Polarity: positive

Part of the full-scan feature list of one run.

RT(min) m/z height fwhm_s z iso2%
14.79 550.535 2.0e1 3 - -
14.79 271.102 1.4e1 4 - -
14.79 490.446 1.0e1 4 - -
14.79 664.671 1.0e1 3 - -
14.80 223.992 2.6e1 3 - -
14.80 608.618 2.3e1 5 - -
14.80 338.344 1.7e1 11 - -
14.81 492.468 1.7e1 9 - -
14.82 448.257 1.6e1 8 - -
14.82 592.592 2.1e1 4 - -
14.82 634.631 1.6e1 6 - -
14.82 536.524 1.4e1 8 - -
14.83 505.258 1.8e1 9 - -
14.83 100.958 1.4e1 7 - -
14.83 101.507 1.3e1 4 - -
14.83 504.466 1.3e1 9 - -
14.83 156.993 1.1e1 3 - -
14.83 595.599 1.1e1 4 - -
14.83 101.009 1.1e1 2 - -
14.83 600.546 1.0e1 3 - -
14.83 138.984 1.0e1 3 - -
14.84 550.546 2.0e1 4 - -
14.84 314.284 2.0e1 4 - -
14.84 100.012 1.8e1 4 - -
14.85 186.987 3.5e1 5 - -
14.85 636.655 1.7e1 7 - -
14.85 590.580 1.5e1 5 - -
14.85 560.533 1.5e1 6 - -
14.85 648.650 1.4e1 6 - -
14.85 670.626 1.1e1 5 - -
14.85 575.533 1.0e1 5 - -
14.86 566.567 2.5e1 5 - -
14.86 506.482 1.9e1 11 - -
14.86 496.485 1.9e1 4 - -
14.86 525.522 1.4e1 5 - -
14.87 538.550 1.8e1 5 - -
14.87 270.102 1.2e1 4 - -
14.87 535.524 1.1e1 8 - -
14.87 282.284 5.1e1 6 - -
14.87 466.435 1.9e1 4 - -
14.87 604.581 1.9e1 5 - -
14.87 602.571 1.5e1 5 - -
14.88 302.982 2.7e1 6 - -
14.88 532.487 2.1e1 8 - -
14.88 449.267 1.7e1 4 - -
14.88 588.547 1.4e1 5 - -
14.88 167.994 1.2e1 7 - -
14.88 652.686 1.1e1 5 - -
14.88 103.961 9.4e0 6 - -
14.89 223.996 3.8e1 6 - -
14.89 624.657 1.1e1 5 - -
14.89 646.630 1.1e1 4 - -
14.89 158.993 1.0e1 5 - -
14.89 600.559 9.1e0 3 - -
14.90 871.570 2.8e1 8 - -
14.90 562.549 2.0e1 5 - -
14.90 504.451 1.0e1 3 - -
14.91 144.990 3.3e1 12 - -
14.91 485.299 2.1e1 7 - -
14.92 534.512 2.1e1 4 - -
14.92 540.559 1.8e1 8 - -
14.92 492.456 1.6e1 7 - -
14.92 304.980 1.2e1 8 - -
14.92 569.591 1.1e1 3 - -
14.92 702.688 1.0e1 4 - -
14.93 510.521 2.3e1 6 - -
14.93 154.976 1.3e1 6 - -
14.93 186.984 5.2e1 4 - -
14.93 241.893 2.9e1 12 - -
14.93 166.000 2.6e1 5 - -
14.93 467.279 2.5e1 9 - -
14.93 539.218 1.8e1 7 - -
14.93 570.498 1.1e1 3 - -
14.94 508.492 2.8e1 10 - -
14.94 552.556 2.8e1 2 - -
14.94 520.496 2.1e1 3 - -
14.94 576.568 2.0e1 6 - -
14.94 676.669 1.8e1 3 - -
14.94 535.506 1.4e1 8 - -
14.94 514.545 1.4e1 4 - -
14.94 530.485 1.1e1 4 - -
14.95 138.981 2.1e1 6 - -
14.95 610.643 1.9e1 8 - -
14.95 580.212 1.5e1 5 - -
14.95 185.993 1.4e1 7 - -
14.95 543.224 1.4e1 3 - -
14.95 563.549 1.3e1 6 - -
14.95 111.977 1.1e1 5 - -
14.95 239.241 1.0e1 5 - -
14.96 568.585 1.8e1 5 - -
14.96 117.963 1.7e1 5 - -
14.96 560.521 1.3e1 5 - -
14.96 101.968 1.1e1 4 - -
14.96 537.534 1.1e1 4 - -
14.97 541.212 4.0e1 15 - -
14.97 564.557 2.6e1 5 - -
14.97 156.993 1.8e1 5 - -
14.97 602.556 1.8e1 5 - -
14.97 549.536 1.4e1 6 - -
14.97 607.608 1.3e1 8 - -
14.97 357.269 1.2e1 5 - -
14.97 658.647 1.0e1 5 - -
14.97 644.631 1.0e1 5 - -
14.98 496.492 2.4e1 11 - -
14.98 596.627 2.0e1 4 - -
14.98 688.682 1.2e1 5 - -
14.98 682.148 1.2e1 4 - -
14.98 663.674 1.0e1 4 - -
14.98 507.276 5.0e1 20 - -
14.98 158.989 2.0e1 4 - -
14.98 485.290 2.0e1 8 - -
14.98 610.629 2.0e1 5 - -
14.98 546.504 1.8e1 7 - -
14.98 690.716 1.2e1 3 - -
14.98 873.577 1.1e1 6 - -
14.99 284.915 4.2e1 8 - -
14.99 141.963 3.9e1 7 - -
14.99 524.530 2.6e1 5 - -
14.99 622.644 2.5e1 3 - -
14.99 602.566 1.7e1 4 - -
15.00 223.992 4.5e1 10 - -
15.00 142.994 3.5e1 11 - -
15.00 634.641 2.6e1 9 - -
15.00 662.647 1.6e1 5 - -
15.00 670.638 1.3e1 4 - -
15.00 635.632 1.2e1 3 - -
15.01 146.982 1.9e1 6 - -
15.01 543.216 1.4e1 2 - -
15.01 537.529 1.2e1 4 - -
15.02 138.984 3.4e1 10 - -
15.02 606.608 2.8e1 8 - -
15.02 608.623 2.1e1 6 - -
15.02 672.643 1.6e1 3 - -
15.02 561.527 1.4e1 6 - -
15.02 336.329 9.6e0 6 - -
15.03 256.925 2.5e1 6 - -
15.03 574.537 2.1e1 5 - -
15.03 664.679 1.7e1 5 - -
15.03 553.554 1.4e1 4 - -
15.03 539.536 1.2e1 5 - -
15.04 245.885 3.9e1 6 - -
15.04 634.625 2.0e1 6 - -
15.04 592.591 2.0e1 5 - -
15.04 586.535 1.8e1 5 - -
15.04 484.502 1.4e1 7 - -
15.04 522.507 3.6e1 16 - -
15.04 113.970 3.1e1 9 - -
15.04 146.986 1.9e1 5 - -
15.04 492.470 1.6e1 5 - -
15.04 167.993 1.4e1 4 - -
15.04 690.695 1.4e1 3 - -
15.05 145.963 3.9e1 4 - -
15.05 548.535 2.4e1 6 - -
15.05 606.621 2.3e1 5 - -
15.05 630.611 1.9e1 5 - -
15.05 544.495 1.4e1 3 - -
15.05 659.636 1.3e1 3 - -
15.05 609.632 1.2e1 5 - -
15.05 126.969 9.1e0 5 - -
15.06 101.010 2.8e1 5 - -
15.06 282.279 1.4e1 5 - -
15.06 111.978 1.4e1 3 - -
15.06 678.689 1.3e1 3 - -
15.06 302.990 1.2e1 4 - -
15.06 399.306 1.1e1 4 - -
15.07 592.582 2.8e1 6 - -
15.07 518.478 1.8e1 6 - -
15.07 523.503 1.6e1 5 - -
15.07 539.215 1.6e1 4 - -
15.07 113.522 1.6e1 11 - -
15.08 580.590 3.4e1 9 - -
15.08 577.563 1.5e1 5 - -
15.09 552.555 2.7e1 5 - -
15.09 154.974 2.3e1 4 - -
15.09 636.656 2.1e1 10 - -
15.09 568.590 2.0e1 4 - -
15.09 182.194 1.9e1 8 - -
15.09 569.605 1.9e1 3 - -
15.09 621.626 1.6e1 5 - -
15.09 149.024 1.1e1 6 - -
15.09 145.959 4.6e1 14 - -
15.09 590.573 2.7e1 7 - -
15.09 565.557 2.2e1 8 - -
15.09 494.824 1.6e1 5 - -
15.09 684.665 1.4e1 7 - -
15.10 538.534 2.8e1 11 - -
15.10 548.526 2.6e1 4 - -
15.10 610.624 2.0e1 5 - -
15.10 648.650 1.9e1 10 - -
15.10 616.581 1.8e1 9 - -
15.10 581.591 1.3e1 4 - -
15.10 109.522 1.0e1 15 - -
15.11 223.996 4.6e1 8 - -
15.11 453.798 2.7e1 7 - -
15.11 554.575 2.3e1 12 - -
15.11 640.584 1.3e1 4 - -
15.11 597.633 1.1e1 8 - -
15.11 125.974 1.1e1 4 - -
15.12 526.540 2.9e1 4 - -
15.12 532.485 2.0e1 8 - -
